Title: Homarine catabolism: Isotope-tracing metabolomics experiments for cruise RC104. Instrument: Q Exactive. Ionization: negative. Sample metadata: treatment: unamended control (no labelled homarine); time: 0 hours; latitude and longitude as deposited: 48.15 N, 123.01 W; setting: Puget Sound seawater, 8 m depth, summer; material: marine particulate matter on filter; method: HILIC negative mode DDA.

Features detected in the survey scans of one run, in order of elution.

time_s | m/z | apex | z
496 | 131.0350 | 6.1e4 | -
496 | 68.0128 | 5.9e4 | -
496 | 163.0615 | 5.6e4 | -
496 | 110.0346 | 5.5e4 | -
496 | 111.0550 | 5.1e4 | -
496 | 171.0666 | 5.1e4 | -
496 | 121.0507 | 5.0e4 | -
496 | 124.0504 | 4.9e4 | -
496 | 122.0347 | 4.9e4 | -
496 | 107.0237 | 4.7e4 | -
496 | 118.0397 | 4.7e4 | -
496 | 133.0507 | 4.5e4 | -
496 | 66.0084 | 4.5e4 | -
496 | 157.0509 | 4.5e4 | -
496 | 159.0665 | 4.3e4 | -
496 | 95.0237 | 4.1e4 | -
496 | 138.0661 | 3.8e4 | -
496 | 147.0664 | 3.7e4 | -
496 | 65.9972 | 3.5e4 | -
496 | 97.0393 | 3.5e4 | -
496 | 162.0662 | 3.1e4 | -
496 | 121.0394 | 3.0e4 | -
496 | 93.0081 | 2.8e4 | -
496 | 108.0190 | 2.8e4 | -
496 | 175.0615 | 2.6e4 | -
496 | 137.0344 | 2.4e4 | -
496 | 141.9652 | 2.4e4 | -
496 | 173.0823 | 2.4e4 | -
496 | 108.0553 | 2.1e4 | -
496 | 198.9553 | 2.0e4 | -
496 | 104.0241 | 1.9e4 | -
496 | 190.0724 | 1.8e4 | -
496 | 138.0297 | 1.8e4 | -
496 | 152.0454 | 1.7e4 | -
496 | 165.0771 | 1.7e4 | -
496 | 156.9384 | 1.6e4 | -
496 | 135.0664 | 1.6e4 | -
496 | 116.0340 | 1.6e4 | -
496 | 113.0343 | 1.5e4 | -
496 | 187.0616 | 1.5e4 | -
496 | 202.0726 | 1.5e4 | -
496 | 123.0187 | 1.5e4 | -
496 | 133.0395 | 1.4e4 | -
496 | 135.0300 | 1.4e4 | -
496 | 280.9052 | 1.3e4 | -
496 | 166.0611 | 1.2e4 | -
496 | 132.0191 | 1.2e4 | -
496 | 127.0500 | 1.2e4 | -
497 | 95.9747 | 6.9e4 | -
497 | 111.0187 | 2.7e4 | -
497 | 76.9867 | 2.6e4 | -
497 | 149.0458 | 2.5e4 | -
497 | 222.9141 | 2.3e4 | -
497 | 189.0772 | 2.2e4 | -
497 | 198.0777 | 1.8e4 | -
497 | 116.0241 | 1.8e4 | -
497 | 94.9124 | 1.8e4 | -
497 | 94.9916 | 1.7e4 | -
497 | 173.0459 | 1.6e4 | -
497 | 182.9546 | 1.5e4 | -
497 | 256.9463 | 1.5e4 | -
497 | 268.0706 | 1.4e4 | -
497 | 84.0190 | 1.4e4 | -
497 | 188.9534 | 1.3e4 | -
497 | 264.9276 | 1.2e4 | -
497 | 112.0390 | 1.2e4 | -
497 | 94.0397 | 1.1e4 | -
498 | 180.9571 | 7.8e4 | -
498 | 178.8143 | 2.5e4 | -
498 | 135.0551 | 1.6e4 | -
500 | 156.9420 | 5.5e4 | -
500 | 96.0553 | 3.4e4 | -
500 | 90.0084 | 2.1e4 | -
500 | 142.9619 | 1.9e4 | -
500 | 119.0238 | 1.8e4 | -
500 | 160.0505 | 1.7e4 | -
500 | 103.9188 | 1.6e4 | -
500 | 190.9740 | 1.6e4 | -
500 | 110.0427 | 1.5e4 | -
500 | 146.0348 | 1.4e4 | -
500 | 120.0190 | 1.2e4 | -
500 | 211.7861 | 1.1e4 | -
501 | 150.0661 | 4.4e4 | -
501 | 130.0398 | 4.3e4 | -
501 | 159.0665 | 3.3e4 | -
501 | 114.0183 | 3.0e4 | -
501 | 144.0555 | 2.8e4 | -
501 | 176.8163 | 2.5e4 | -
501 | 172.0617 | 1.7e4 | -
501 | 214.9330 | 1.6e4 | -
501 | 162.0775 | 1.3e4 | -
501 | 174.9733 | 1.2e4 | -
502 | 61.0168 | 7.6e4 | -
502 | 134.9593 | 2.8e4 | -
502 | 238.9480 | 2.3e4 | -
502 | 119.0602 | 1.9e4 | -
502 | 181.9579 | 1.5e4 | -
502 | 304.9200 | 1.2e4 | -
504 | 154.0498 | 2.4e4 | -
504 | 160.8481 | 1.7e4 | -
504 | 156.0555 | 1.1e4 | -
505 | 158.8501 | 1.7e4 | -
506 | 208.1097 | 2.6e4 | -
506 | 61.1153 | 2.0e4 | -
506 | 194.0300 | 1.8e4 | -
508 | 141.0002 | 8.3e4 | -
508 | 107.0430 | 4.1e4 | -
508 | 212.0173 | 3.8e4 | -
508 | 212.2366 | 3.4e4 | -
508 | 215.9928 | 2.2e4 | -
509 | 212.1243 | 1.4e4 | -
509 | 102.9873 | 1.2e4 | -
509 | 77.9682 | 1.2e4 | -
510 | 212.1230 | 2.1e4 | -
510 | 176.9009 | 1.3e4 | -
511 | 80.9638 | 6.7e4 | -
511 | 254.8816 | 4.9e4 | -
511 | 176.0918 | 2.4e4 | -
511 | 74.0234 | 2.1e4 | -
513 | 356.8748 | 5.1e4 | -
513 | 101.0343 | 1.7e4 | -
514 | 141.0002 | 7.5e4 | -
514 | 167.8505 | 6.1e4 | -
514 | 91.0207 | 5.9e4 | -
514 | 211.2786 | 5.1e4 | -
514 | 391.6659 | 3.6e4 | -
514 | 136.9082 | 3.5e4 | -
514 | 354.8770 | 2.3e4 | -
514 | 345.1297 | 2.2e4 | -
514 | 61.0134 | 2.2e4 | -
514 | 198.8242 | 2.0e4 | -
514 | 80.9283 | 1.9e4 | -
514 | 78.9300 | 1.6e4 | -
515 | 262.7382 | 5.6e4 | -
515 | 358.8728 | 5.0e4 | -
515 | 212.0162 | 3.6e4 | -
515 | 220.8932 | 2.9e4 | -
515 | 118.9100 | 2.4e4 | -
515 | 360.8707 | 2.4e4 | -
515 | 240.8148 | 2.4e4 | -
515 | 242.0775 | 1.7e4 | -
516 | 212.1309 | 4.3e4 | -
516 | 61.0364 | 4.2e4 | -
516 | 211.9116 | 3.2e4 | -
516 | 61.0358 | 3.1e4 | -
516 | 260.7402 | 2.7e4 | -
516 | 120.9080 | 2.5e4 | -
516 | 202.8198 | 2.3e4 | -
516 | 80.8771 | 1.5e4 | -
516 | 310.6741 | 1.3e4 | -
516 | 387.6703 | 1.2e4 | -
517 | 264.7360 | 8.1e4 | -
517 | 178.8431 | 7.7e4 | -
517 | 120.0554 | 6.2e4 | -
517 | 105.0444 | 6.1e4 | -
517 | 131.0350 | 5.6e4 | -
517 | 162.8398 | 4.2e4 | -
517 | 216.8973 | 3.8e4 | -
517 | 203.9019 | 3.0e4 | -
517 | 377.6020 | 2.6e4 | -
517 | 470.8610 | 2.1e4 | -
517 | 178.8988 | 1.8e4 | -
517 | 160.9483 | 1.8e4 | -
519 | 205.9000 | 4.7e4 | -
519 | 457.8662 | 3.4e4 | -
519 | 459.8643 | 3.2e4 | -
519 | 245.8075 | 2.7e4 | -
519 | 61.0037 | 2.1e4 | -
520 | 218.8952 | 5.4e4 | -
520 | 186.0776 | 3.5e4 | -
520 | 207.8982 | 2.9e4 | -
520 | 455.8680 | 2.7e4 | -
520 | 235.9295 | 2.7e4 | -
520 | 144.9203 | 2.1e4 | -
520 | 144.0554 | 2.0e4 | -
520 | 78.9045 | 1.8e4 | -
520 | 162.0662 | 1.7e4 | -
521 | 80.9201 | 5.4e4 | -
521 | 375.6042 | 4.6e4 | -
521 | 158.8439 | 3.7e4 | -
521 | 78.9220 | 3.7e4 | -
521 | 233.9314 | 3.3e4 | -
521 | 80.9020 | 2.3e4 | -
521 | 137.0343 | 1.4e4 | -
523 | 266.7340 | 2.8e4 | -
523 | 87.0074 | 2.3e4 | -
523 | 61.0255 | 2.2e4 | -
523 | 212.0258 | 1.9e4 | -
523 | 81.1038 | 1.8e4 | -
523 | 124.0003 | 1.2e4 | -
524 | 123.6368 | 1.4e4 | -
525 | 61.9980 | 4.5e4 | -
525 | 139.9743 | 1.3e4 | -
525 | 160.0968 | 1.2e4 | -
526 | 61.0360 | 6.3e4 | -
526 | 96.9104 | 3.3e4 | -
526 | 200.8220 | 3.2e4 | -
526 | 96.9834 | 2.8e4 | -
526 | 61.0015 | 2.4e4 | -
526 | 231.9334 | 1.8e4 | -
526 | 96.9342 | 1.7e4 | -
526 | 138.0218 | 1.4e4 | -
527 | 101.0230 | 2.5e4 | -
530 | 148.1120 | 5.1e4 | -
530 | 208.6116 | 1.5e4 | -
530 | 133.0143 | 1.4e4 | -
531 | 212.1309 | 3.9e4 | -
531 | 473.2822 | 1.5e4 | -
531 | 78.9305 | 1.3e4 | -
532 | 252.8836 | 4.7e4 | -
532 | 212.0257 | 2.2e4 | -
532 | 176.9014 | 1.5e4 | -
532 | 80.7277 | 1.5e4 | -
532 | 123.6825 | 1.3e4 | -
534 | 101.0594 | 6.0e4 | -
534 | 389.6680 | 3.3e4 | -
534 | 417.2277 | 1.7e4 | -
535 | 138.9061 | 4.0e4 | -
536 | 298.6836 | 5.3e4 | -
536 | 208.1097 | 5.1e4 | -
536 | 307.6769 | 4.4e4 | -
536 | 171.8467 | 2.7e4 | -
536 | 248.9727 | 1.7e4 | -
536 | 198.8241 | 1.5e4 | -
536 | 156.9384 | 1.1e4 | -
537 | 212.1321 | 3.2e4 | -
537 | 61.0036 | 2.1e4 | -
537 | 90.9322 | 1.6e4 | -
537 | 80.9286 | 1.5e4 | -
537 | 94.9733 | 1.4e4 | -
538 | 116.0703 | 4.1e4 | -
538 | 61.0063 | 1.7e4 | -
538 | 94.9851 | 1.1e4 | -
540 | 226.7602 | 5.2e4 | -
540 | 80.0104 | 5.1e4 | -
540 | 63.9912 | 2.6e4 | -
540 | 166.9564 | 1.9e4 | -
540 | 178.0862 | 1.9e4 | -
540 | 61.9920 | 1.6e4 | -
541 | 169.8485 | 7.1e4 | -
541 | 300.6845 | 4.4e4 | -
541 | 211.9117 | 3.7e4 | -
542 | 373.6062 | 3.1e4 | -
542 | 123.6595 | 1.3e4 | -
543 | 308.6757 | 5.1e4 | -
543 | 158.9552 | 1.8e4 | -
543 | 121.0394 | 1.7e4 | -
543 | 123.6377 | 1.1e4 | -
545 | 63.9994 | 4.0e4 | -
545 | 244.8711 | 1.7e4 | -
546 | 228.0693 | 2.3e4 | -
546 | 87.0074 | 1.4e4 | -
547 | 121.0282 | 3.5e4 | -
547 | 141.0657 | 2.4e4 | -
547 | 115.0387 | 1.7e4 | -
548 | 133.9838 | 3.9e4 | -
548 | 146.0964 | 1.9e4 | -
550 | 148.9607 | 4.9e4 | -
550 | 165.8933 | 4.2e4 | -
550 | 194.8990 | 2.3e4 | -
550 | 142.9619 | 2.0e4 | -
550 | 234.8920 | 1.3e4 | -
551 | 88.0390 | 6.1e4 | -
551 | 292.6901 | 4.6e4 | -
551 | 212.2361 | 3.2e4 | -
551 | 190.9740 | 2.5e4 | -
551 | 134.0710 | 2.3e4 | -
551 | 96.0553 | 2.2e4 | -
551 | 198.0777 | 1.6e4 | -
551 | 231.9335 | 1.5e4 | -
552 | 165.0183 | 3.4e4 | -
552 | 196.8969 | 3.1e4 | -
552 | 166.9563 | 1.4e4 | -
552 | 160.9532 | 1.4e4 | -
552 | 254.8878 | 1.1e4 | -
552 | 115.0023 | 1.1e4 | -
553 | 96.9760 | 8.2e4 | -
553 | 137.0344 | 2.4e4 | -
553 | 94.9917 | 1.6e4 | -
553 | 116.0241 | 1.2e4 | -
554 | 212.8743 | 5.1e4 | -
554 | 211.2786 | 4.8e4 | -
554 | 150.0661 | 4.0e4 | -
554 | 134.9806 | 3.8e4 | -
554 | 159.0664 | 2.6e4 | -
554 | 101.0343 | 1.3e4 | -
556 | 186.0775 | 2.9e4 | -
556 | 236.8898 | 1.3e4 | -
556 | 124.0003 | 1.2e4 | -
557 | 172.9758 | 2.3e4 | -
557 | 198.9552 | 1.6e4 | -
557 | 116.9582 | 1.2e4 | -
558 | 123.9008 | 4.5e4 | -
558 | 252.7360 | 3.7e4 | -
558 | 248.7406 | 3.4e4 | -
558 | 298.6866 | 3.2e4 | -
558 | 138.0661 | 2.8e4 | -
558 | 199.1694 | 1.9e4 | -
558 | 80.9021 | 1.6e4 | -
558 | 188.0919 | 1.3e4 | -
559 | 250.7383 | 5.8e4 | -
559 | 260.7302 | 4.6e4 | -
559 | 255.7352 | 4.5e4 | -
559 | 212.0188 | 2.6e4 | -
559 | 243.7545 | 2.1e4 | -
559 | 113.0343 | 1.8e4 | -
559 | 80.9289 | 1.4e4 | -
561 | 68.0128 | 4.3e4 | -
561 | 211.2785 | 4.0e4 | -
561 | 258.7326 | 4.0e4 | -
561 | 262.7277 | 3.0e4 | -
561 | 241.7573 | 2.9e4 | -
561 | 239.7598 | 2.4e4 | -
561 | 125.8990 | 2.3e4 | -
561 | 93.0163 | 2.3e4 | -
561 | 256.7348 | 1.9e4 | -
561 | 190.9419 | 1.9e4 | -
561 | 76.9867 | 1.4e4 | -
561 | 100.0026 | 1.4e4 | -
562 | 145.0508 | 8.4e4 | -
562 | 92.0240 | 8.0e4 | -
562 | 176.8163 | 7.7e4 | -
562 | 120.0554 | 6.5e4 | -
562 | 134.0348 | 4.8e4 | -
562 | 131.0350 | 4.5e4 | -
562 | 111.0551 | 4.3e4 | -
562 | 136.0504 | 4.3e4 | -
562 | 163.0614 | 4.0e4 | -
562 | 157.0507 | 3.9e4 | -
562 | 124.0504 | 3.8e4 | -
562 | 261.7288 | 3.8e4 | -
562 | 159.0664 | 3.2e4 | -
562 | 153.0658 | 3.1e4 | -
562 | 93.0081 | 2.7e4 | -
562 | 94.9124 | 2.6e4 | -
562 | 162.0662 | 2.5e4 | -
562 | 125.0344 | 2.4e4 | -
562 | 108.0190 | 2.3e4 | -
562 | 125.8979 | 1.6e4 | -
562 | 164.0455 | 1.2e4 | -
562 | 127.0500 | 1.1e4 | -
563 | 105.0444 | 6.8e4 | -
563 | 148.0505 | 5.0e4 | -
563 | 122.0347 | 4.5e4 | -
563 | 130.0398 | 4.5e4 | -
563 | 110.0346 | 4.3e4 | -
563 | 107.0237 | 4.3e4 | -
563 | 66.0084 | 3.7e4 | -
563 | 147.0664 | 3.2e4 | -
563 | 65.9972 | 2.8e4 | -
563 | 149.0457 | 2.5e4 | -
563 | 90.0084 | 2.3e4 | -
563 | 144.0555 | 2.3e4 | -
563 | 175.0615 | 2.1e4 | -
563 | 74.0234 | 1.9e4 | -
563 | 146.0347 | 1.8e4 | -
563 | 133.0395 | 1.8e4 | -
563 | 96.0077 | 1.8e4 | -
563 | 134.0711 | 1.7e4 | -
563 | 166.9269 | 1.6e4 | -
563 | 140.0454 | 1.5e4 | -
563 | 182.8096 | 1.2e4 | -
563 | 158.8695 | 1.2e4 | -
563 | 135.0552 | 1.2e4 | -
564 | 141.0002 | 6.6e4 | -
564 | 216.7798 | 2.7e4 | -
564 | 296.6885 | 2.2e4 | -
564 | 155.9991 | 1.5e4 | -
565 | 171.0666 | 3.7e4 | -
565 | 121.0506 | 3.7e4 | -
565 | 180.8124 | 2.9e4 | -
565 | 132.9514 | 1.5e4 | -
567 | 61.0170 | 6.6e4 | -
567 | 204.7908 | 6.5e4 | -
567 | 208.7856 | 4.5e4 | -
567 | 180.8117 | 3.6e4 | -
567 | 146.0712 | 2.0e4 | -
567 | 194.8671 | 1.5e4 | -
568 | 206.7883 | 7.0e4 | -
568 | 213.7832 | 6.3e4 | -
568 | 211.7856 | 5.0e4 | -
568 | 228.8768 | 3.2e4 | -
568 | 226.8789 | 2.7e4 | -
568 | 162.8398 | 2.5e4 | -
568 | 151.0601 | 2.1e4 | -
568 | 235.9296 | 1.8e4 | -
568 | 98.9726 | 1.5e4 | -
569 | 138.8744 | 6.5e4 | -
569 | 215.7805 | 4.3e4 | -
569 | 135.8936 | 1.7e4 | -
569 | 171.1381 | 1.7e4 | -
569 | 152.9466 | 1.7e4 | -
569 | 101.0343 | 1.5e4 | -
570 | 201.8576 | 7.3e4 | 1
570 | 96.9760 | 6.3e4 | -
570 | 214.7824 | 3.2e4 | -
570 | 212.7850 | 2.2e4 | -
570 | 217.7782 | 2.1e4 | -
570 | 173.0822 | 1.9e4 | -
570 | 61.0032 | 1.8e4 | -
